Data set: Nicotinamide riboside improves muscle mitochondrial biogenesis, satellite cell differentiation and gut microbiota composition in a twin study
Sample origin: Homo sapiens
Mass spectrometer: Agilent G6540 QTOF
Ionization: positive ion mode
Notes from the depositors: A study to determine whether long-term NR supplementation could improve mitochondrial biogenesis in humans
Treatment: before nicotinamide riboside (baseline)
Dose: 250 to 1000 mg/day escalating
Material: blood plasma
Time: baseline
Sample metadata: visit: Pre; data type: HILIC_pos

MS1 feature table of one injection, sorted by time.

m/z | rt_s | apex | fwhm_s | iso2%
1049.559 | 120 | 7.3e2 | 4 | -
428.383 | 120 | 5.5e2 | 7 | -
356.078 | 120 | 4.0e2 | 9 | -
591.178 | 120 | 3.9e2 | 6 | -
1003.577 | 121 | 1.6e3 | 4 | 57
174.124 | 121 | 9.9e2 | 2 | -
601.263 | 121 | 8.7e2 | 6 | -
546.256 | 121 | 6.9e2 | 8 | -
287.170 | 121 | 5.7e2 | 5 | -
472.374 | 121 | 4.7e2 | 13 | -
540.249 | 121 | 1.3e3 | 4 | -
452.356 | 121 | 5.5e2 | 8 | -
156.114 | 121 | 5.1e2 | 28 | -
385.351 | 121 | 4.6e2 | 16 | -
494.812 | 121 | 3.9e2 | 15 | -
535.319 | 122 | 7.3e2 | 5 | -
334.139 | 122 | 6.8e2 | 7 | -
155.118 | 122 | 5.4e2 | 14 | -
162.127 | 122 | 4.7e2 | 11 | -
672.290 | 122 | 4.6e2 | 4 | -
148.112 | 122 | 3.8e2 | 12 | -
513.420 | 123 | 9.2e2 | 24 | -
521.343 | 123 | 7.4e2 | 7 | -
111.055 | 123 | 5.3e2 | 25 | -
359.124 | 123 | 7.0e2 | 10 | -
180.103 | 123 | 5.7e2 | 4 | -
428.378 | 123 | 4.9e2 | 3 | -
983.607 | 123 | 4.8e2 | 4 | -
534.316 | 124 | 2.2e3 | 6 | -
259.105 | 124 | 1.3e3 | 4 | -
514.340 | 124 | 1.0e3 | 6 | -
537.535 | 124 | 1.3e3 | 101 | -
961.625 | 124 | 4.5e2 | 3 | -
518.265 | 125 | 8.4e2 | 7 | -
959.608 | 125 | 7.8e2 | 2 | -
301.139 | 125 | 7.6e2 | 3 | -
351.329 | 125 | 7.5e2 | 7 | -
659.512 | 125 | 4.9e2 | 10 | -
470.376 | 125 | 4.7e2 | 5 | -
140.070 | 125 | 4.2e2 | 5 | -
